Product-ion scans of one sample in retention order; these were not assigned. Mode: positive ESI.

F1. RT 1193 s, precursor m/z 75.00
| peak_mz | RelativeIntensity |
| :--- | :--- |
| 59.048 | 100 |
| 69.043 | 20 |
| 53.000 | 13 |
| 70.064 | 13 |
| 60.048 | 10 |
| 61.030 | 10 |
| 53.038 | 9 |
| 51.021 | 7 |
| 60.079 | 7 |
| 72.079 | 5 |

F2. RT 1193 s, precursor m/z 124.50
| peak_mz | RelativeIntensity |
| :--- | :--- |
| 118.087 | 100 |
| 59.049 | 54 |
| 65.038 | 48 |
| 58.066 | 47 |
| 73.065 | 40 |
| 121.030 | 35 |
| 59.072 | 25 |
| 93.057 | 24 |
| 122.098 | 20 |
| 91.054 | 20 |

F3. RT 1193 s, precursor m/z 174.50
| peak_mz | RelativeIntensity |
| :--- | :--- |
| 149.025 | 100 |
| 158.156 | 92 |
| 135.046 | 43 |
| 93.063 | 36 |
| 157.093 | 31 |
| 105.070 | 29 |
| 162.122 | 26 |
| 73.065 | 26 |
| 91.055 | 25 |
| 135.103 | 23 |

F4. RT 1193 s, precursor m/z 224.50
| peak_mz | RelativeIntensity |
| :--- | :--- |
| 149.024 | 100 |
| 205.159 | 85 |
| 220.183 | 26 |
| 159.064 | 23 |
| 207.163 | 23 |
| 206.159 | 21 |
| 177.128 | 20 |
| 217.108 | 20 |
| 219.173 | 18 |
| 145.104 | 17 |

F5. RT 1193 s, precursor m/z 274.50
| peak_mz | RelativeIntensity |
| :--- | :--- |
| 149.022 | 100 |
| 150.026 | 14 |
| 205.086 | 7 |
| 74.096 | 5 |
| 256.298 | 4 |
| 57.069 | 4 |
| 121.028 | 3 |
| 270.285 | 3 |
| 251.195 | 2 |
| 133.100 | 1 |

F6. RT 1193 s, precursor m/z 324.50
| peak_mz | RelativeIntensity |
| :--- | :--- |
| 300.352 | 100 |
| 281.247 | 96 |
| 321.236 | 80 |
| 317.113 | 78 |
| 147.078 | 71 |
| 304.297 | 68 |
| 301.140 | 64 |
| 307.234 | 54 |
| 285.241 | 49 |
| 183.098 | 43 |

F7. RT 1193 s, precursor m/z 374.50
| peak_mz | RelativeIntensity |
| :--- | :--- |
| 149.024 | 100 |
| 227.130 | 60 |
| 331.265 | 59 |
| 371.297 | 52 |
| 358.373 | 37 |
| 333.278 | 37 |
| 349.276 | 36 |
| 363.301 | 32 |
| 367.284 | 32 |
| 319.269 | 32 |

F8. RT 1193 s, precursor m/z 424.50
| peak_mz | RelativeIntensity |
| :--- | :--- |
| 397.297 | 100 |
| 389.338 | 81 |
| 371.297 | 69 |
| 271.158 | 65 |
| 414.325 | 52 |
| 419.290 | 50 |
| 391.304 | 45 |
| 413.341 | 45 |
| 401.308 | 44 |
| 407.337 | 41 |

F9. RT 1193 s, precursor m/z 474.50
| peak_mz | RelativeIntensity |
| :--- | :--- |
| 463.343 | 100 |
| 447.349 | 66 |
| 445.336 | 65 |
| 465.355 | 64 |
| 441.328 | 64 |
| 431.352 | 52 |
| 429.339 | 51 |
| 449.367 | 46 |
| 458.352 | 41 |
| 445.120 | 38 |

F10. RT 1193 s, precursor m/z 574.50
| peak_mz | RelativeIntensity |
| :--- | :--- |
| 567.332 | 100 |
| 551.383 | 77 |
| 571.340 | 55 |
| 559.394 | 51 |
| 519.399 | 45 |
| 550.381 | 42 |
| 569.337 | 40 |
| 568.329 | 39 |
| 555.356 | 29 |
| 563.337 | 27 |

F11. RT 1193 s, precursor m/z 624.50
| peak_mz | RelativeIntensity |
| :--- | :--- |
| 610.185 | 100 |
| 611.360 | 81 |
| 355.070 | 74 |
| 611.189 | 65 |
| 612.181 | 55 |
| 613.184 | 43 |
| 612.361 | 37 |
| 617.394 | 33 |
| 619.406 | 32 |
| 605.412 | 31 |

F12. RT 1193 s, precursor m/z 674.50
| peak_mz | RelativeIntensity |
| :--- | :--- |
| 656.493 | 100 |
| 655.386 | 70 |
| 666.465 | 67 |
| 661.424 | 42 |
| 657.489 | 39 |
| 663.427 | 37 |
| 667.475 | 33 |
| 656.389 | 32 |
| 429.085 | 24 |
| 664.424 | 23 |

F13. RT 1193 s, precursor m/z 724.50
| peak_mz | RelativeIntensity |
| :--- | :--- |
| 709.449 | 100 |
| 722.502 | 48 |
| 702.513 | 46 |
| 704.428 | 35 |
| 720.432 | 30 |
| 710.457 | 29 |
| 714.404 | 27 |
| 703.380 | 27 |
| 712.471 | 24 |
| 705.435 | 24 |

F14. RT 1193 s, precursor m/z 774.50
| peak_mz | RelativeIntensity |
| :--- | :--- |
| 753.479 | 100 |
| 758.224 | 56 |
| 754.467 | 51 |
| 760.219 | 34 |
| 759.228 | 33 |
| 761.563 | 33 |
| 755.469 | 33 |
| 766.542 | 32 |
| 752.529 | 26 |
| 761.210 | 25 |

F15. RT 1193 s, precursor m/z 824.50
| peak_mz | RelativeIntensity |
| :--- | :--- |
| 811.535 | 100 |
| 810.556 | 92 |
| 820.599 | 90 |
| 809.472 | 81 |
| 805.456 | 79 |
| 814.557 | 75 |
| 807.542 | 66 |
| 821.605 | 63 |
| 804.592 | 56 |
| 568.528 | 54 |

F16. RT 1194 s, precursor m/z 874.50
| peak_mz | RelativeIntensity |
| :--- | :--- |
| 868.597 | 100 |
| 856.541 | 97 |
| 861.511 | 86 |
| 870.534 | 78 |
| 864.622 | 71 |
| 855.541 | 68 |
| 863.500 | 60 |
| 868.508 | 58 |
| 858.530 | 57 |
| 853.540 | 57 |

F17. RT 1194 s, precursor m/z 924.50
| peak_mz | RelativeIntensity |
| :--- | :--- |
| 922.011 | 100 |
| 908.627 | 62 |
| 913.602 | 56 |
| 922.478 | 45 |
| 903.037 | 43 |
| 905.430 | 39 |
| 908.256 | 37 |
| 909.697 | 32 |
| 921.501 | 31 |
| 922.679 | 31 |

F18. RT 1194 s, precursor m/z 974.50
| peak_mz | RelativeIntensity |
| :--- | :--- |
| 952.690 | 100 |
| 960.129 | 81 |
| 505.343 | 53 |
| 957.593 | 51 |
| 956.171 | 49 |
| 954.217 | 43 |
| 955.556 | 41 |
| 533.214 | 41 |
| 694.383 | 40 |
| 962.528 | 39 |

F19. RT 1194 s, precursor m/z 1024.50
| peak_mz | RelativeIntensity |
| :--- | :--- |
| 1013.455 | 100 |
| 1019.614 | 88 |
| 1016.895 | 75 |
| 1014.483 | 75 |
| 1010.738 | 66 |
| 1021.607 | 60 |
| 1003.630 | 59 |
| 1001.629 | 59 |
| 559.273 | 58 |
| 1000.691 | 56 |

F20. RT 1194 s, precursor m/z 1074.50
| peak_mz | RelativeIntensity |
| :--- | :--- |
| 1065.605 | 100 |
| 1067.610 | 94 |
| 1066.665 | 87 |
| 1057.737 | 80 |
| 1051.647 | 78 |
| 1059.665 | 62 |
| 1068.611 | 59 |
| 1071.858 | 57 |
| 1069.608 | 56 |
| 1057.866 | 56 |

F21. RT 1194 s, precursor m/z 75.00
| peak_mz | RelativeIntensity |
| :--- | :--- |
| 59.048 | 100 |
| 69.043 | 16 |
| 61.028 | 13 |
| 53.003 | 12 |
| 65.039 | 10 |
| 53.037 | 8 |
| 70.064 | 7 |
| 60.045 | 7 |
| 63.994 | 6 |
| 60.080 | 6 |

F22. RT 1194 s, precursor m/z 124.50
| peak_mz | RelativeIntensity |
| :--- | :--- |
| 118.087 | 100 |
| 59.050 | 70 |
| 65.039 | 46 |
| 73.066 | 46 |
| 58.066 | 35 |
| 121.029 | 29 |
| 93.056 | 24 |
| 77.039 | 23 |
| 59.072 | 22 |
| 72.083 | 21 |

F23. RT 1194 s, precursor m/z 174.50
| peak_mz | RelativeIntensity |
| :--- | :--- |
| 158.155 | 100 |
| 149.024 | 93 |
| 135.044 | 38 |
| 73.066 | 30 |
| 135.103 | 28 |
| 162.114 | 28 |
| 157.087 | 26 |
| 170.096 | 25 |
| 59.049 | 24 |
| 163.039 | 24 |

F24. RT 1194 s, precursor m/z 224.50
| peak_mz | RelativeIntensity |
| :--- | :--- |
| 149.023 | 100 |
| 205.157 | 83 |
| 220.179 | 38 |
| 159.067 | 23 |
| 219.174 | 18 |
| 177.125 | 17 |
| 217.109 | 17 |
| 145.101 | 16 |
| 207.164 | 16 |
| 193.160 | 14 |

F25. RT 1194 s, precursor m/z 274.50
| peak_mz | RelativeIntensity |
| :--- | :--- |
| 149.022 | 100 |
| 150.026 | 23 |
| 205.085 | 8 |
| 74.096 | 5 |
| 57.069 | 4 |
| 256.298 | 3 |
| 121.028 | 3 |
| 270.281 | 2 |
| 249.184 | 2 |
| 201.048 | 2 |

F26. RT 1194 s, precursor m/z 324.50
| peak_mz | RelativeIntensity |
| :--- | :--- |
| 300.351 | 100 |
| 317.114 | 90 |
| 321.232 | 69 |
| 301.143 | 67 |
| 281.246 | 58 |
| 304.299 | 57 |
| 147.078 | 52 |
| 112.894 | 40 |
| 282.249 | 40 |
| 299.264 | 33 |

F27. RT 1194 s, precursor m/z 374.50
| peak_mz | RelativeIntensity |
| :--- | :--- |
| 149.024 | 100 |
| 371.295 | 65 |
| 331.261 | 61 |
| 227.130 | 57 |
| 349.277 | 39 |
| 353.267 | 35 |
| 358.377 | 34 |
| 355.072 | 33 |
| 355.241 | 32 |
| 370.297 | 31 |

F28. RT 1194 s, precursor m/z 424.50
| peak_mz | RelativeIntensity |
| :--- | :--- |
| 389.342 | 100 |
| 397.299 | 79 |
| 413.347 | 76 |
| 401.311 | 73 |
| 407.333 | 71 |
| 403.330 | 70 |
| 371.297 | 68 |
| 271.157 | 66 |
| 387.325 | 61 |
| 411.331 | 45 |

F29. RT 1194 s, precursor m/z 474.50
| peak_mz | RelativeIntensity |
| :--- | :--- |
| 463.344 | 100 |
| 445.335 | 80 |
| 465.360 | 75 |
| 429.336 | 63 |
| 447.348 | 56 |
| 431.354 | 56 |
| 459.324 | 50 |
| 441.322 | 49 |
| 341.021 | 46 |
| 413.342 | 44 |

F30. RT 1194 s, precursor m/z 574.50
| peak_mz | RelativeIntensity |
| :--- | :--- |
| 567.330 | 100 |
| 551.388 | 54 |
| 559.393 | 44 |
| 568.335 | 44 |
| 571.338 | 43 |
| 519.402 | 41 |
| 563.336 | 37 |
| 557.368 | 36 |
| 569.323 | 36 |
| 550.392 | 36 |

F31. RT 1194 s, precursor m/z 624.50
| peak_mz | RelativeIntensity |
| :--- | :--- |
| 610.187 | 100 |
| 611.188 | 73 |
| 355.073 | 66 |
| 611.364 | 62 |
| 612.186 | 56 |
| 605.408 | 26 |
| 612.361 | 24 |
| 613.189 | 22 |
| 616.400 | 22 |
| 356.075 | 20 |

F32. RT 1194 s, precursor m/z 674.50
| peak_mz | RelativeIntensity |
| :--- | :--- |
| 656.496 | 100 |
| 666.466 | 68 |
| 655.381 | 67 |
| 657.496 | 37 |
| 665.436 | 29 |
| 667.459 | 29 |
| 661.407 | 28 |
| 663.416 | 26 |
| 656.402 | 23 |
| 429.089 | 21 |

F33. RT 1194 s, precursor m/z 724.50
| peak_mz | RelativeIntensity |
| :--- | :--- |
| 709.447 | 100 |
| 722.499 | 49 |
| 701.403 | 45 |
| 710.442 | 44 |
| 712.429 | 42 |
| 720.506 | 36 |
| 717.439 | 34 |
| 705.426 | 34 |
| 704.421 | 33 |
| 715.409 | 32 |

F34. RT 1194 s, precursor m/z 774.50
| peak_mz | RelativeIntensity |
| :--- | :--- |
| 753.461 | 100 |
| 754.481 | 43 |
| 758.234 | 35 |
| 756.497 | 34 |
| 760.221 | 32 |
| 767.500 | 31 |
| 759.209 | 22 |
| 755.469 | 22 |
| 760.581 | 21 |
| 577.481 | 21 |

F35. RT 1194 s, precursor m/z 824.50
| peak_mz | RelativeIntensity |
| :--- | :--- |
| 820.601 | 100 |
| 810.531 | 85 |
| 812.544 | 84 |
| 811.550 | 84 |
| 803.535 | 67 |
| 802.559 | 57 |
| 807.349 | 55 |
| 817.523 | 52 |
| 815.463 | 50 |
| 461.351 | 46 |

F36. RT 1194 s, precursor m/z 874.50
| peak_mz | RelativeIntensity |
| :--- | :--- |
| 855.544 | 100 |
| 856.547 | 36 |
| 864.637 | 33 |
| 870.512 | 30 |
| 872.424 | 29 |
| 857.505 | 29 |
| 868.558 | 28 |
| 854.474 | 28 |
| 871.575 | 26 |
| 865.441 | 22 |

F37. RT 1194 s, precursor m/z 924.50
| peak_mz | RelativeIntensity |
| :--- | :--- |
| 922.011 | 100 |
| 922.672 | 98 |
| 908.654 | 79 |
| 910.235 | 66 |
| 919.595 | 64 |
| 909.266 | 62 |
| 921.503 | 53 |
| 503.323 | 53 |
| 903.551 | 52 |
| 907.542 | 51 |

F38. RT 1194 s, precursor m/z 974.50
| peak_mz | RelativeIntensity |
| :--- | :--- |
| 969.428 | 100 |
| 967.661 | 83 |
| 910.230 | 80 |
| 961.446 | 76 |
| 900.188 | 68 |
| 902.196 | 66 |
| 972.135 | 65 |
| 970.432 | 62 |
| 967.501 | 59 |
| 957.585 | 59 |

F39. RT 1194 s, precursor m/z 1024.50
| peak_mz | RelativeIntensity |
| :--- | :--- |
| 1014.484 | 100 |
| 1014.833 | 76 |
| 1017.646 | 62 |
| 1008.817 | 62 |
| 1013.475 | 59 |
| 1003.625 | 58 |
| 1016.582 | 56 |
| 1006.573 | 56 |
| 1018.617 | 53 |
| 541.287 | 47 |

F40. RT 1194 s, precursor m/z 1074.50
| peak_mz | RelativeIntensity |
| :--- | :--- |
| 1054.593 | 100 |
| 1054.740 | 90 |
| 1053.640 | 78 |
| 1071.640 | 73 |
| 1060.651 | 60 |
| 1058.624 | 60 |
| 1067.582 | 54 |
| 1057.765 | 54 |
| 1059.644 | 48 |
| 1071.552 | 46 |

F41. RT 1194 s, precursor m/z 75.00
| peak_mz | RelativeIntensity |
| :--- | :--- |
| 59.048 | 100 |
| 69.043 | 19 |
| 53.001 | 17 |
| 60.050 | 9 |
| 70.066 | 9 |
| 61.028 | 9 |
| 53.037 | 6 |
| 55.052 | 5 |
| 60.079 | 5 |
| 65.037 | 5 |

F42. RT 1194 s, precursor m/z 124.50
| peak_mz | RelativeIntensity |
| :--- | :--- |
| 118.086 | 100 |
| 59.049 | 66 |
| 58.067 | 44 |
| 65.039 | 44 |
| 121.031 | 38 |
| 73.064 | 36 |
| 122.098 | 27 |
| 72.082 | 22 |
| 77.039 | 21 |
| 59.073 | 20 |

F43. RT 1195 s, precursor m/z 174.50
| peak_mz | RelativeIntensity |
| :--- | :--- |
| 158.155 | 100 |
| 149.025 | 56 |
| 107.054 | 29 |
| 158.098 | 27 |
| 135.045 | 26 |
| 157.082 | 22 |
| 73.065 | 21 |
| 121.099 | 20 |
| 93.064 | 20 |
| 149.118 | 18 |

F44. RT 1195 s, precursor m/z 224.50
| peak_mz | RelativeIntensity |
| :--- | :--- |
| 149.022 | 100 |
| 205.158 | 63 |
| 220.180 | 27 |
| 93.068 | 19 |
| 159.065 | 18 |
| 177.056 | 16 |
| 129.062 | 15 |
| 175.145 | 14 |
| 217.105 | 14 |
| 222.111 | 13 |

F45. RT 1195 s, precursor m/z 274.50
| peak_mz | RelativeIntensity |
| :--- | :--- |
| 149.023 | 100 |
| 150.025 | 11 |
| 205.086 | 5 |
| 74.097 | 4 |
| 57.071 | 4 |
| 121.028 | 3 |
| 256.302 | 3 |
| 270.280 | 2 |
| 60.082 | 1 |
| 151.029 | 1 |

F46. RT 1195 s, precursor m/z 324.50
| peak_mz | RelativeIntensity |
| :--- | :--- |
| 300.355 | 100 |
| 281.249 | 96 |
| 321.240 | 80 |
| 147.082 | 79 |
| 317.119 | 77 |
| 304.298 | 71 |
| 301.143 | 58 |
| 307.240 | 53 |
| 133.099 | 49 |
| 312.332 | 48 |

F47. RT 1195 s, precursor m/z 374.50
| peak_mz | RelativeIntensity |
| :--- | :--- |
| 149.024 | 100 |
| 331.265 | 81 |
| 227.129 | 78 |
| 371.298 | 77 |
| 355.073 | 44 |
| 365.243 | 39 |
| 163.076 | 39 |
| 358.369 | 36 |
| 370.303 | 35 |
| 319.263 | 35 |

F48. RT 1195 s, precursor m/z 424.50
| peak_mz | RelativeIntensity |
| :--- | :--- |
| 371.292 | 100 |
| 389.338 | 96 |
| 397.296 | 88 |
| 413.342 | 75 |
| 414.323 | 72 |
| 387.328 | 66 |
| 271.153 | 59 |
| 419.302 | 57 |
| 401.314 | 54 |
| 391.290 | 52 |

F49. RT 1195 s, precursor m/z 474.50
| peak_mz | RelativeIntensity |
| :--- | :--- |
| 463.344 | 100 |
| 465.361 | 69 |
| 445.333 | 65 |
| 431.353 | 58 |
| 429.338 | 57 |
| 447.349 | 57 |
| 441.324 | 52 |
| 459.334 | 47 |
| 403.346 | 45 |
| 464.344 | 43 |

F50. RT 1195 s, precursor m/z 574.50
| peak_mz | RelativeIntensity |
| :--- | :--- |
| 567.331 | 100 |
| 551.388 | 60 |
| 571.345 | 53 |
| 519.408 | 49 |
| 559.385 | 41 |
| 568.335 | 39 |
| 559.310 | 38 |
| 563.342 | 37 |
| 555.352 | 35 |
| 550.383 | 33 |

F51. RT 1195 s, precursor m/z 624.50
| peak_mz | RelativeIntensity |
| :--- | :--- |
| 610.186 | 100 |
| 611.353 | 69 |
| 611.188 | 58 |
| 355.071 | 55 |
| 612.190 | 51 |
| 613.351 | 23 |
| 617.431 | 22 |
| 613.188 | 22 |
| 607.374 | 20 |
| 356.075 | 18 |

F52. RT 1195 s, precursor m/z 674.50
| peak_mz | RelativeIntensity |
| :--- | :--- |
| 656.490 | 100 |
| 666.470 | 75 |
| 655.376 | 75 |
| 663.421 | 57 |
| 665.431 | 48 |
| 657.497 | 33 |
| 667.449 | 31 |
| 664.433 | 29 |
| 661.389 | 28 |
| 662.412 | 28 |

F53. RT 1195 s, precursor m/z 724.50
| peak_mz | RelativeIntensity |
| :--- | :--- |
| 709.452 | 100 |
| 722.503 | 61 |
| 710.442 | 56 |
| 704.420 | 40 |
| 705.436 | 39 |
| 711.443 | 36 |
| 708.480 | 32 |
| 717.455 | 30 |
| 706.513 | 29 |
| 547.333 | 29 |

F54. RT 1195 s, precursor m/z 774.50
| peak_mz | RelativeIntensity |
| :--- | :--- |
| 753.476 | 100 |
| 759.223 | 38 |
| 766.527 | 33 |
| 754.473 | 32 |
| 763.443 | 21 |
| 757.483 | 19 |
| 755.388 | 19 |
| 760.224 | 18 |
| 756.458 | 17 |
| 769.469 | 15 |

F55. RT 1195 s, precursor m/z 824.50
| peak_mz | RelativeIntensity |
| :--- | :--- |
| 815.539 | 100 |
| 820.603 | 90 |
| 809.494 | 80 |
| 807.473 | 72 |
| 821.570 | 60 |
| 803.577 | 58 |
| 298.350 | 56 |
| 822.564 | 51 |
| 804.566 | 51 |
| 817.541 | 49 |

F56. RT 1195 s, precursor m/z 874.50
| peak_mz | RelativeIntensity |
| :--- | :--- |
| 855.551 | 100 |
| 856.548 | 76 |
| 869.558 | 69 |
| 862.989 | 67 |
| 858.501 | 65 |
| 854.564 | 60 |
| 870.074 | 56 |
| 678.386 | 51 |
| 591.254 | 50 |
| 644.467 | 50 |

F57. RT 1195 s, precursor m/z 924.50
| peak_mz | RelativeIntensity |
| :--- | :--- |
| 906.673 | 100 |
| 922.046 | 64 |
| 915.564 | 51 |
| 921.984 | 48 |
| 902.019 | 47 |
| 810.319 | 46 |
| 908.620 | 45 |
| 921.570 | 44 |
| 880.212 | 43 |
| 906.463 | 42 |

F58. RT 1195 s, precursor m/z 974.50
| peak_mz | RelativeIntensity |
| :--- | :--- |
| 964.591 | 100 |
| 966.642 | 69 |
| 953.619 | 66 |
| 972.099 | 64 |
| 826.256 | 62 |
| 972.154 | 59 |
| 962.146 | 56 |
| 952.677 | 56 |
| 951.463 | 50 |
| 954.544 | 49 |

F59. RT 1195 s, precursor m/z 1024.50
| peak_mz | RelativeIntensity |
| :--- | :--- |
| 1012.547 | 100 |
| 1013.472 | 67 |
| 1017.630 | 65 |
| 1018.681 | 61 |
| 1010.917 | 56 |
| 541.282 | 50 |
| 1014.510 | 46 |
| 958.216 | 45 |
| 1003.560 | 44 |
| 562.322 | 40 |

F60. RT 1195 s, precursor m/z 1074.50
| peak_mz | RelativeIntensity |
| :--- | :--- |
| 1070.673 | 100 |
| 1065.667 | 71 |
| 562.327 | 69 |
| 1053.587 | 67 |
| 1066.478 | 65 |
| 1051.584 | 65 |
| 1071.473 | 59 |
| 1054.726 | 58 |
| 1064.724 | 56 |
| 1054.497 | 53 |

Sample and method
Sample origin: Homo sapiens
Mass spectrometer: TripleTOF 5600+
This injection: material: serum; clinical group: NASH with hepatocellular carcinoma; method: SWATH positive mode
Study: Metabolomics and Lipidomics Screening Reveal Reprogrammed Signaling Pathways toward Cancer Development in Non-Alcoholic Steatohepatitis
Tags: NASH, HCC, Cancer, Metabolomics
Accession: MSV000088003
